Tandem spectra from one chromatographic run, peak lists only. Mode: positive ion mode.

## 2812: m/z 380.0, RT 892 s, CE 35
311.9 [1.00]

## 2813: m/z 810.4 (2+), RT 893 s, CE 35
736.5 [1.00], 679.8 [0.32], 680.4 [0.25], 1164.4 [0.18], 722.5 [0.16], 666.0 [0.15], 787.8 [0.11], 737.4 [0.11], 1065.4 [0.10], 1165.5 [0.09]

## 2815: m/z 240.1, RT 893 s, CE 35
124.2 [1.00]

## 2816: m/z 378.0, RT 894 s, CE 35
309.9 [1.00]

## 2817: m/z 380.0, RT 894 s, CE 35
312.0 [1.00], 311.2 [0.21]

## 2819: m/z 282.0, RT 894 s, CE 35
86.2 [1.00], 264.1 [0.46], 136.2 [0.43], 240.1 [0.33], 246.1 [0.32], 263.2 [0.28], 272.4 [0.20], 223.0 [0.17], 265.1 [0.16], 235.2 [0.14]

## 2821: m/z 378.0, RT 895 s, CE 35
309.9 [1.00]

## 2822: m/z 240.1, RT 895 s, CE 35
124.1 [1.00]

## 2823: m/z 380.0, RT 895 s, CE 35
312.0 [1.00], 311.1 [0.18]

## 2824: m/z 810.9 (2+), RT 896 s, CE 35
736.5 [1.00], 679.8 [0.28], 680.4 [0.25], 1164.5 [0.17], 788.1 [0.15], 722.3 [0.10], 666.5 [0.09], 793.2 [0.08], 723.1 [0.08], 1165.5 [0.08]

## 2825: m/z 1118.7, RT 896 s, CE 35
1074.2 [1.00], 666.6 [0.82], 1003.7 [0.74], 1099.9 [0.55], 453.0 [0.47], 856.5 [0.35], 938.3 [0.31], 555.0 [0.29]

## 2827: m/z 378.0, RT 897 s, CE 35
309.9 [1.00]

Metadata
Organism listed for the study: Arabidopsis thaliana
Mass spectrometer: LTQ-FT (Thermo Fisher Scientific)
Sample: isolate: KDRI2022_SE20_AT0001; tissue: leaf; organism: Arabidopsis thaliana; genotype: wild-type
Project: Arabidopsis thaliana leaf metabolite analysis for a software test
Accession: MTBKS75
